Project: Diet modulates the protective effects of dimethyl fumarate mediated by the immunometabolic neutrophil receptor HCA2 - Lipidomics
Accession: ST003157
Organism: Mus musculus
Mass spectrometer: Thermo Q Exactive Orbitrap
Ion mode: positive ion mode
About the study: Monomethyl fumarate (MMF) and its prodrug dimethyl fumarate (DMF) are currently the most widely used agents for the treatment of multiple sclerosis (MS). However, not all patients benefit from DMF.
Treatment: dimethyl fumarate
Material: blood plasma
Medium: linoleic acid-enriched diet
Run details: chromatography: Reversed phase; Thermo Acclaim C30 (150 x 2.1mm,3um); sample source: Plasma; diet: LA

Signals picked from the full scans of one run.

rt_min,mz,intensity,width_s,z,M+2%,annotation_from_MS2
12.44,1504.885,1.3e7,19,1,42,
12.51,834.597,1.4e8,25,1,-,
12.51,758.222,8.6e7,15,1,57,
12.51,1646.206,4.9e7,19,1,57,
12.63,785.654,1.4e8,18,1,14,
12.63,807.635,1.8e7,14,1,-,C45H89N2NaO6P+
12.68,762.601,3.6e8,17,1,12,C42H84NO8P [M+H]+
12.68,759.638,8.2e7,17,1,13,SM 38:1;O2; C43H87N2O6P [M+H]+
12.68,1456.888,3.7e7,17,1,40,
12.68,784.583,2.8e7,14,1,-,C42H84NNaO8P+
12.68,772.622,2.1e7,17,1,13,PC O-36:2; C44H86NO7P [M+H]+
12.68,1473.915,1.8e7,17,1,36,
12.68,1622.204,1.2e7,17,1,-,
12.74,1550.207,3.0e7,17,1,55,
12.80,815.629,8.4e7,38,1,6,
12.80,1600.210,6.1e7,30,1,-,
12.84,788.617,5.6e9,23,1,13,
12.84,1576.226,6.4e8,16,1,51,
12.84,2385.818,1.8e7,16,-,-,
12.90,788.678,2.5e7,19,1,13,
12.90,2386.317,2.5e7,16,2,-,
12.95,811.667,2.0e8,20,1,14,
12.95,1598.206,7.3e7,30,1,-,
12.95,1598.709,2.1e7,23,1,-,
12.95,826.631,1.3e7,33,1,15,C47H89NO8P+
13.00,1204.402,1.5e7,30,2,-,
13.06,810.597,1.4e8,43,1,-,
13.06,833.650,1.3e7,26,1,13,C47H91N2O6P [M+Na]+
13.12,878.586,2.0e7,20,1,14,
13.23,814.632,2.9e8,19,1,15,C46H88NO8P [M+H]+
13.23,838.631,4.3e7,19,1,-,
13.23,822.636,1.3e7,19,1,-,PC O-40:5; C48H88NO7P [M+H]+
13.29,836.614,5.4e7,19,1,-,
13.29,785.655,4.5e7,19,1,13,SM 40:2;O2; C45H89N2O6P [M+H]+
13.29,807.636,1.2e7,16,1,12,C45H89N2NaO6P+
13.34,610.540,3.7e7,13,1,8,
13.34,798.638,1.2e7,22,1,13,PC O-38:3; C46H88NO7P [M+H]+
13.84,799.670,5.0e7,17,1,14,C46H92N2O6P+
13.84,1470.907,1.8e7,14,1,40,
13.84,821.651,1.4e7,17,1,14,C46H91N2O6P [M+Na]+
14.03,667.528,1.6e7,16,1,12,
14.20,802.633,4.6e7,20,1,14,C45H89NO8P+
14.20,840.648,3.8e7,17,1,16,
14.29,832.241,3.3e7,13,1,70,
14.41,548.504,2.9e8,16,1,8,
14.41,475.414,6.2e7,16,1,6,
14.41,553.458,4.7e7,12,1,8,
14.41,419.351,2.8e7,16,1,5,
14.52,799.668,3.0e7,19,1,12,C46H92N2O6P+
14.58,617.511,4.7e7,12,1,9,
14.58,577.518,1.4e7,16,1,10,C37H69O4+
14.63,643.526,5.8e7,12,1,10,
14.63,603.534,2.8e7,12,1,10,C39H72O5 [M+H-H2O]+
14.63,638.571,2.0e7,12,1,9,DG 36:2; C39H72O5 [M+NH4]+
14.67,633.506,9.7e7,11,1,9,C37H70NaO6+
14.67,628.551,9.5e7,11,1,10,TG 34:0; C37H70O6 [M+NH4]+
14.67,1244.022,3.4e7,11,1,-,
14.67,774.636,1.7e7,21,1,13,C44H89NO7P+
14.67,850.667,1.4e7,21,1,16,PC O-42:5; C50H92NO7P [M+H]+
14.72,1456.202,1.4e7,9,1,46,
14.77,835.664,2.1e8,19,1,15,C47H93N2NaO6P+
14.77,824.650,3.8e7,17,1,20,C48H91NO7P+
14.77,903.652,1.4e7,26,1,16,
14.83,813.684,1.7e9,17,1,15,SM 42:2;O2; C47H93N2O6P [M+H]+
14.83,1648.340,9.3e7,14,1,60,
14.83,1626.360,8.3e7,14,1,58,
14.83,1648.842,1.8e7,10,1,23,
14.83,1242.003,1.6e7,14,2,-,
14.89,1484.917,3.1e7,14,1,36,
14.89,1501.944,1.5e7,14,1,43,
14.95,772.273,1.5e7,10,1,61,
15.00,816.646,1.1e8,26,1,14,C46H90NO8P [M+H]+
15.00,790.632,8.1e7,19,1,13,PC 36:0; C44H88NO8P [M+H]+
15.00,838.628,1.8e7,26,1,-,C46H90NNaO8P+
15.05,812.614,1.5e7,19,-,-,
15.10,787.669,3.3e8,18,1,13,
15.10,809.650,8.6e7,15,1,13,
15.21,832.663,5.9e7,16,1,16,
15.21,792.671,3.7e7,13,1,14,
15.21,810.682,2.8e7,10,1,17,
15.21,630.618,1.8e7,13,1,10,Cer 42:2;O2; C42H81NO3 [M+H-H2O]+
15.40,806.649,3.9e7,14,1,14,
15.40,766.657,2.0e7,14,1,14,C46H89NO8 [M+H-H2O]+
15.40,784.668,1.7e7,14,1,14,HexCer 40:1;O2; C46H89NO8 [M+H]+
15.55,815.699,3.2e7,17,1,12,
15.62,647.460,2.7e7,10,1,11,
15.98,801.686,1.7e8,15,1,14,
15.98,823.666,5.3e7,14,1,13,
16.11,846.293,1.2e7,10,1,72,
16.22,820.663,2.3e7,11,1,15,
16.24,780.671,1.2e7,11,1,15,C47H91NO8 [M+H-H2O]+
16.34,656.581,4.5e8,11,1,10,TG 36:0; C39H74O6 [M+NH4]+
16.34,1300.084,2.2e8,11,1,38,
16.34,661.536,2.1e8,15,1,10,C39H74NaO6+
16.34,439.377,1.0e8,11,1,5,C27H51O4+
16.34,1295.129,3.0e7,11,1,41,C78H152NO12+
16.34,677.509,1.7e7,15,1,13,
16.38,467.408,1.2e7,11,1,-,C29H55O4+
16.51,670.611,4.2e7,13,1,11,
16.51,630.618,2.9e7,10,1,12,Cer 42:2;O2; C42H81NO3 [M+H-H2O]+
16.51,648.629,1.4e7,10,1,11,Cer 42:2;O2; C42H81NO3 [M+H]+
16.51,1309.160,1.3e7,10,1,42,
16.70,644.595,1.5e7,12,1,10,
16.74,815.700,3.2e8,14,1,15,SM 42:1;O2; C47H95N2O6P [M+H]+
16.74,837.681,9.2e7,14,1,15,
16.80,905.669,1.3e7,16,1,14,
16.92,834.679,3.6e7,12,1,16,
16.92,794.688,1.8e7,12,1,15,
16.92,812.699,1.5e7,12,-,-,
17.35,658.612,1.7e7,10,1,10,
17.60,684.612,7.3e8,11,1,11,TG 38:0; C41H78O6 [M+NH4]+
17.60,1356.147,2.6e8,11,1,43,
17.60,689.567,2.3e8,16,1,11,C41H78NaO6+
17.60,467.408,2.1e8,11,1,5,C29H55O4+
17.60,439.377,6.7e7,11,1,4,C27H52O5 [M+H-H2O]+
17.60,1351.191,6.2e7,8,1,46,
17.60,705.541,1.6e7,16,1,17,
17.64,493.424,1.9e7,12,1,-,C31H57O4+
17.67,710.627,1.0e8,12,1,13,TG 40:1; C43H80O6 [M+NH4]+
17.67,1382.162,4.3e7,10,1,46,
17.67,715.583,4.2e7,12,1,12,C43H80O6 [M+Na]+
17.67,495.440,1.8e7,10,1,6,
17.67,521.455,1.3e7,10,1,-,C33H62O5 [M+H-H2O]+
17.82,736.645,6.5e7,12,1,14,
17.82,741.599,6.2e7,9,1,14,
17.82,519.440,1.8e7,12,1,-,
17.94,672.627,3.9e7,11,1,11,
17.94,632.634,2.7e7,9,1,11,
18.37,817.610,5.2e7,11,1,18,
18.37,812.656,3.1e7,11,1,18,
18.37,795.629,2.4e7,11,1,19,
18.63,467.408,1.0e8,11,1,6,C29H55O4+
18.67,712.644,7.9e8,11,1,12,
18.67,738.659,5.6e8,11,1,14,
18.67,495.439,2.3e8,11,1,6,
18.67,521.455,1.7e8,11,1,7,C33H62O5 [M+H-H2O]+
18.67,717.598,1.7e8,14,1,13,
18.67,1412.209,1.4e8,11,1,45,
18.67,1438.224,1.3e8,14,1,47,
18.67,743.614,1.1e8,14,1,12,
18.67,439.377,6.7e7,9,1,5,C27H52O5 [M+H-H2O]+
18.67,1407.254,5.8e7,11,1,46,C86H168NO12+
18.67,1433.269,4.7e7,11,1,52,
18.67,1464.239,3.2e7,15,1,51,
18.67,1459.284,1.3e7,9,1,53,
18.79,764.675,1.1e8,11,1,16,
18.79,547.471,1.2e7,11,1,-,
18.83,769.630,5.9e7,10,1,14,C47H86O6 [M+Na]+
19.45,816.706,1.4e7,12,1,-,TG 48:4; C51H90O6 [M+NH4]+
19.49,771.644,1.3e8,14,1,15,C47H88O6 [M+Na]+
19.52,740.674,7.3e8,12,1,13,
19.52,766.690,7.1e8,10,1,14,TG 44:1; C47H88O6 [M+NH4]+
19.52,745.629,1.4e8,12,1,13,
19.52,495.439,1.2e8,10,1,6,
19.52,523.471,1.2e8,12,1,8,C33H64O5 [M+H-H2O]+
19.52,1494.285,1.1e8,10,1,54,
19.52,467.408,9.9e7,10,1,5,
19.52,549.486,9.6e7,10,1,8,C35H66O5 [M+H-H2O]+
19.52,521.455,8.7e7,10,1,-,C33H62O5 [M+H-H2O]+
19.52,1468.270,7.9e7,12,1,50,
19.52,1520.301,5.9e7,14,1,57,
19.52,1489.330,5.5e7,10,1,58,
19.52,1463.315,4.3e7,10,1,55,
19.52,1515.346,2.8e7,10,1,55,
19.52,493.423,1.2e7,12,1,-,C31H57O4+
19.61,792.705,1.6e8,15,1,16,
19.61,1546.317,2.2e7,13,1,56,
19.65,818.721,1.1e8,10,1,17,
19.65,797.661,6.1e7,12,1,16,
19.65,823.676,4.0e7,14,1,15,
19.65,519.439,1.3e7,10,1,-,
19.65,868.737,1.3e7,19,1,-,
19.65,575.502,1.2e7,17,1,-,
19.87,894.754,1.8e7,13,1,-,
19.90,920.770,1.8e7,19,1,-,
19.98,849.693,1.7e7,28,1,-,C53H94NaO6+
20.00,946.785,2.7e7,16,1,-,
20.00,951.740,1.6e7,14,1,-,
20.08,875.709,2.9e7,11,1,-,
20.13,870.753,5.0e7,17,1,-,C55H100NO6+
20.13,844.738,2.9e7,36,1,-,TG 50:4; C53H94O6 [M+NH4]+
20.13,901.724,2.7e7,13,1,-,
20.21,794.722,9.3e8,11,1,16,
20.21,820.737,7.3e8,13,1,17,TG 48:2; C51H94O6 [M+NH4]+
20.21,768.706,5.5e8,13,1,14,
20.21,495.439,1.2e8,13,1,6,
20.21,521.455,1.2e8,11,1,-,
20.21,799.676,1.1e8,13,1,15,
20.21,825.692,9.9e7,19,1,17,
20.21,549.486,8.0e7,13,1,-,C35H66O5 [M+H-H2O]+
20.21,577.518,7.9e7,11,1,8,
20.21,523.471,7.0e7,13,1,7,
20.21,1576.364,6.0e7,11,1,64,
20.21,1602.380,5.4e7,13,1,64,
20.21,1550.349,5.2e7,11,1,58,
20.21,1571.410,4.8e7,11,1,64,
20.21,1545.394,4.3e7,8,1,52,
20.21,972.799,3.9e7,11,1,-,TG 60:10; C63H102O6 [M+NH4]+
20.21,603.533,3.6e7,11,1,10,C39H71O4+
20.21,1597.425,3.5e7,11,1,72,
